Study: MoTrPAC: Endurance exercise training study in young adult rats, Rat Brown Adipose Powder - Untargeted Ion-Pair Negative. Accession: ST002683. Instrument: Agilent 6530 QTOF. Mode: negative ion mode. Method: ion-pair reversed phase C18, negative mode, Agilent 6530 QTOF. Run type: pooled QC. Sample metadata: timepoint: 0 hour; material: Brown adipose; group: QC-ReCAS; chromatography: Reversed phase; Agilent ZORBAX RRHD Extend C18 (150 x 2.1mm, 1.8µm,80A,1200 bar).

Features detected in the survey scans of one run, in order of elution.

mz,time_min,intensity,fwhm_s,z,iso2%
968.229,15.77,1.9e3,8,-,-
803.601,15.77,1.9e3,6,-,-
791.291,15.77,1.9e3,6,-,-
883.253,15.77,1.8e3,7,1,-
1108.717,15.78,2.4e3,5,1,-
1193.690,15.78,1.8e3,4,-,-
409.264,15.78,1.8e3,5,-,-
1180.194,15.80,6.7e3,7,-,-
664.383,15.80,3.0e3,7,1,-
313.169,15.80,2.8e3,35,-,-
790.598,15.80,2.5e3,6,1,23
566.101,15.80,2.5e3,34,-,-
668.361,15.80,1.8e3,4,-,-
464.312,15.82,3.1e3,6,-,-
434.215,15.82,2.1e3,4,-,-
535.473,15.82,1.9e3,4,-,-
481.123,15.83,2.5e3,19,-,-
580.117,15.83,2.2e3,36,-,-
548.344,15.83,1.9e3,8,-,-
390.299,15.85,5.2e3,4,1,-
1124.209,15.85,1.8e3,24,-,-
231.943,15.87,6.4e3,31,-,-
317.249,15.87,4.6e3,6,-,-
1038.018,15.87,3.5e3,27,1,-
566.383,15.87,3.2e3,9,1,-
824.291,15.87,1.9e3,6,-,-
869.279,15.87,1.8e3,19,-,-
316.921,15.88,5.8e3,38,-,-
953.042,15.88,3.1e3,25,1,-
610.372,15.88,2.8e3,7,1,-
736.057,15.88,2.5e3,31,-,-
1039.233,15.88,1.9e3,17,-,-
715.416,15.90,5.8e3,6,1,20
494.299,15.90,5.2e3,166,-,-
250.145,15.90,4.1e3,5,1,-
141.017,15.90,2.7e3,21,-,-
821.034,15.90,2.6e3,33,-,-
450.300,15.90,1.9e3,6,-,-
712.439,15.90,1.9e3,6,-,-
593.479,15.90,1.9e3,10,-,-
800.393,15.90,1.8e3,6,-,-
472.232,15.92,2.1e3,5,-,-
829.268,15.92,1.8e3,4,-,-
491.321,15.92,1.8e3,15,-,-
552.351,15.93,7.1e3,5,1,-
283.264,15.93,4.7e3,10,1,-
574.333,15.93,3.8e3,5,-,-
744.287,15.93,2.6e3,4,-,-
489.358,15.93,1.7e3,6,-,-
990.176,15.95,6.1e3,4,1,-
905.198,15.95,5.7e3,4,1,-
1075.154,15.95,3.4e3,4,-,-
1160.128,15.95,3.1e3,4,-,-
1173.627,15.97,4.0e3,5,1,-
562.314,15.98,4.3e3,5,1,-
562.358,15.98,4.2e3,7,1,-
1088.651,15.98,4.2e3,5,1,-
835.549,15.98,3.5e3,6,1,-
1051.517,15.98,2.1e3,15,-,-
820.515,15.98,2.1e3,9,1,-
568.362,16.00,5.4e3,6,-,-
749.359,16.00,3.6e3,7,1,-
834.532,16.00,3.2e3,8,-,-
848.549,16.00,3.0e3,9,-,-
611.524,16.02,4.6e3,4,-,-
558.333,16.02,3.3e3,7,-,-
878.630,16.02,2.5e3,4,1,29
293.248,16.03,5.4e3,6,1,-
828.612,16.03,5.1e3,9,1,-
1190.719,16.03,2.3e3,7,1,29
752.332,16.05,3.9e3,9,1,-
584.473,16.05,3.6e3,4,-,-
414.358,16.05,2.2e3,8,-,-
1056.818,16.07,5.8e3,5,1,28
945.577,16.07,4.6e3,6,1,-
757.313,16.07,3.4e3,11,-,-
948.554,16.07,3.2e3,6,1,20
942.601,16.07,3.1e3,6,1,-
630.386,16.07,2.8e3,7,1,35
1138.820,16.07,2.6e3,4,1,-
837.310,16.07,2.2e3,10,1,-
671.562,16.07,2.0e3,5,1,-
510.166,16.07,1.8e3,8,-,-
398.176,16.07,1.7e3,7,-,-
504.216,16.08,4.5e3,7,-,-
697.460,16.08,4.2e3,5,1,-
893.680,16.08,3.6e3,5,-,-
894.680,16.08,3.5e3,4,-,-
501.242,16.08,3.4e3,6,1,-
700.436,16.08,3.3e3,5,1,-
355.158,16.08,2.4e3,5,-,-
509.395,16.08,1.9e3,8,-,-
425.187,16.10,7.1e3,8,1,-
507.191,16.10,3.1e3,7,1,-
611.366,16.12,5.3e3,10,1,-
608.391,16.12,2.9e3,8,1,-
434.169,16.12,2.5e3,9,-,-
611.369,16.13,4.6e3,7,1,-
889.589,16.17,3.4e3,8,1,19
854.627,16.17,2.1e3,6,-,-
416.242,16.18,6.6e3,6,1,-
413.268,16.18,6.5e3,6,-,-
886.613,16.18,4.6e3,7,1,-
717.505,16.18,4.3e3,6,-,-
682.421,16.18,2.7e3,6,1,47
732.453,16.18,2.6e3,6,1,-
613.525,16.18,2.6e3,7,-,-
532.436,16.18,2.1e3,8,-,-
720.480,16.18,2.1e3,5,-,-
971.727,16.20,6.9e3,6,1,16
752.468,16.20,6.6e3,7,1,15
749.492,16.20,5.5e3,7,1,-
533.207,16.20,5.4e3,7,1,-
381.173,16.20,4.9e3,6,1,23
939.739,16.20,4.0e3,6,1,-
755.443,16.20,3.2e3,6,1,-
536.182,16.20,2.9e3,8,-,-
424.191,16.20,2.7e3,8,-,-
837.446,16.20,2.1e3,6,1,-
646.427,16.20,2.1e3,5,-,-
754.672,16.20,1.8e3,7,-,-
530.233,16.22,5.7e3,8,1,-
611.544,16.22,5.0e3,10,1,-
527.258,16.22,3.6e3,8,1,-
618.184,16.22,2.3e3,6,-,-
615.210,16.22,2.2e3,7,-,-
317.225,16.22,1.9e3,7,-,-
1053.721,16.22,1.8e3,6,1,-
975.705,16.22,1.7e3,5,-,-
983.816,16.23,2.5e3,9,1,-
535.412,16.23,2.2e3,8,-,-
429.210,16.23,1.9e3,6,-,-
949.881,16.25,2.3e3,10,1,38
460.185,16.27,2.6e3,10,-,-
906.011,16.27,1.9e3,47,-,-
719.247,16.30,5.7e3,7,1,-
634.270,16.30,5.6e3,7,1,-
578.349,16.30,4.2e3,6,1,-
889.203,16.30,4.1e3,6,1,-
974.180,16.30,3.4e3,7,-,-
481.124,16.30,2.8e3,68,-,-
1144.136,16.30,2.3e3,6,1,-
319.264,16.30,1.8e3,10,-,-
804.225,16.32,5.0e3,7,1,-
1059.159,16.32,2.9e3,7,-,-
551.504,16.32,2.8e3,5,1,-
573.488,16.33,2.1e3,5,-,-
1124.209,16.33,2.0e3,21,-,-
373.295,16.33,2.0e3,4,-,-
351.252,16.35,5.5e3,6,-,-
354.226,16.35,4.8e3,6,1,-
569.357,16.35,2.5e3,9,-,-
835.049,16.35,1.7e3,43,-,-
316.921,16.37,6.7e3,39,-,-
492.319,16.37,3.8e3,11,-,-
1039.233,16.37,1.9e3,18,-,-
126.988,16.38,2.4e3,43,-,-
1122.995,16.40,3.7e3,41,-,-
1038.018,16.40,3.5e3,75,1,-
391.292,16.40,3.0e3,7,-,-
954.254,16.40,2.1e3,25,-,-
231.943,16.42,6.9e3,78,-,-
604.365,16.42,4.6e3,6,1,-
868.064,16.42,3.4e3,84,-,-
506.244,16.42,2.6e3,7,-,-
623.351,16.42,2.5e3,6,-,-
821.034,16.42,2.3e3,84,1,-
910.994,16.42,1.9e3,56,-,-
637.519,16.43,4.0e3,5,-,-
615.535,16.43,3.7e3,5,-,-
467.287,16.43,3.1e3,8,1,29
443.248,16.43,3.1e3,7,1,-
489.176,16.43,2.9e3,7,-,-
444.316,16.43,2.7e3,6,-,-
684.346,16.43,2.6e3,7,-,-
939.278,16.43,2.0e3,6,-,-
990.989,16.43,1.7e3,49,-,-
596.393,16.45,4.6e3,8,1,-
357.280,16.45,4.0e3,9,1,-
474.245,16.45,3.1e3,5,-,-
386.328,16.45,3.1e3,6,-,-
854.301,16.45,2.5e3,6,-,-
399.322,16.45,2.0e3,17,-,-
769.322,16.45,1.9e3,7,-,-
861.502,16.48,2.5e3,3,1,-
867.536,16.48,2.1e3,12,-,-
736.056,16.50,2.9e3,67,-,-
337.236,16.50,2.4e3,19,-,-
417.322,16.52,1.9e3,6,-,-
539.504,16.53,1.8e3,4,-,-
436.229,16.53,1.7e3,5,-,-
466.329,16.55,1.9e3,6,-,-
748.486,16.58,3.6e3,9,1,-
459.328,16.58,3.5e3,8,1,-
716.459,16.58,2.4e3,12,1,-
1106.472,16.60,2.3e3,64,-,-
852.541,16.60,2.3e3,50,-,-
665.094,16.62,2.3e3,73,-,-
572.312,16.63,3.8e3,8,-,-
571.373,16.63,3.7e3,7,1,-
380.241,16.63,3.1e3,6,-,-
847.563,16.63,2.7e3,12,-,-
377.268,16.65,2.2e3,8,-,-
407.296,16.67,3.8e3,6,1,-
297.278,16.68,1.8e3,5,-,-
125.982,16.68,1.8e3,18,-,-
835.520,16.68,1.7e3,20,-,-
750.543,16.70,3.5e3,50,-,-
544.280,16.72,4.5e3,29,-,-
340.207,16.72,2.4e3,61,-,-
847.552,16.77,4.1e3,34,1,-
545.282,16.77,2.5e3,23,-,-
494.328,16.77,2.5e3,18,-,-
932.510,16.77,1.7e3,15,-,-
415.323,16.78,2.8e3,8,-,-
333.280,16.80,5.7e3,12,-,-
495.301,16.80,2.2e3,42,-,-
496.305,16.80,1.9e3,17,-,-
614.356,16.83,7.4e3,6,1,14
551.358,16.83,5.2e3,6,1,-
747.567,16.83,1.9e3,39,-,-
365.266,16.85,3.7e3,9,-,-
368.242,16.85,3.1e3,7,-,-
390.312,16.85,2.9e3,74,1,-
636.337,16.85,2.3e3,5,1,-
751.546,16.87,2.2e3,54,-,-
369.300,16.88,2.6e3,6,-,-
484.277,16.92,3.2e3,10,1,-
793.535,16.92,2.7e3,27,-,-
613.383,16.93,5.3e3,8,-,-
610.409,16.95,2.0e3,9,1,-
793.582,16.97,2.3e3,19,-,-
842.586,16.98,1.8e3,10,-,-
792.521,17.00,3.2e3,22,-,-
359.296,17.03,2.8e3,6,-,-
463.289,17.05,7.2e3,7,1,-
671.520,17.05,6.1e3,6,1,-
613.560,17.05,5.0e3,9,1,-
674.495,17.05,4.2e3,7,1,-
462.201,17.05,3.1e3,8,-,-
532.248,17.05,2.1e3,8,1,-
535.223,17.05,2.1e3,7,-,-
453.219,17.07,6.4e3,8,-,-
1012.860,17.07,2.9e3,14,1,33
895.770,17.07,2.8e3,5,1,-
931.539,17.07,2.1e3,42,-,-
311.295,17.08,3.6e3,4,1,-
1029.875,17.08,3.2e3,9,1,47
564.345,17.10,2.5e3,7,-,-
352.245,17.10,2.3e3,53,-,-
572.312,17.12,3.8e3,8,1,-
593.551,17.13,5.9e3,6,1,-
615.534,17.13,5.6e3,5,-,-
1011.856,17.15,4.4e3,13,-,-
958.630,17.15,3.1e3,38,-,-
479.236,17.15,1.7e3,5,-,-
619.567,17.17,4.2e3,4,1,-
641.551,17.17,4.0e3,4,1,-
476.262,17.17,2.9e3,6,-,-
491.192,17.17,2.3e3,6,-,-
842.583,17.17,2.1e3,22,-,-
473.286,17.17,1.9e3,8,-,-
862.630,17.17,1.7e3,12,-,-
911.581,17.18,2.2e3,26,-,-
789.554,17.20,2.6e3,31,-,-
383.317,17.20,2.4e3,7,-,-
280.159,17.21,4.6e3,111,-,-
792.523,17.23,3.0e3,5,-,-
861.628,17.23,1.8e3,13,-,-
339.301,17.26,1.7e3,38,-,-
495.301,17.28,2.0e3,16,-,-
737.525,17.28,1.8e3,13,-,-
446.331,17.30,4.5e3,7,1,-
463.288,17.30,4.4e3,8,-,-
747.567,17.30,1.9e3,6,-,-
747.614,17.30,1.9e3,6,-,-
684.398,17.31,1.9e3,5,-,-
913.594,17.31,1.9e3,34,-,-
989.507,17.35,1.7e3,53,-,-
651.594,17.36,7.0e3,25,-,-
472.346,17.36,3.2e3,7,-,-
888.581,17.38,5.0e3,37,-,-
859.549,17.38,3.1e3,17,-,-
799.685,17.38,2.0e3,25,1,-
734.620,17.40,2.2e3,38,-,-
63.993,17.41,3.5e3,85,-,-
794.566,17.41,2.0e3,29,1,-
839.488,17.43,2.7e3,6,-,-
879.573,17.43,2.6e3,9,-,-
944.584,17.45,3.2e3,25,-,-
1016.605,17.45,2.1e3,37,-,-
390.000,17.45,1.9e3,40,-,-
898.615,17.45,1.8e3,14,-,-
972.556,17.46,1.8e3,35,-,-
336.298,17.46,1.7e3,6,-,-
941.611,17.48,2.4e3,22,-,-
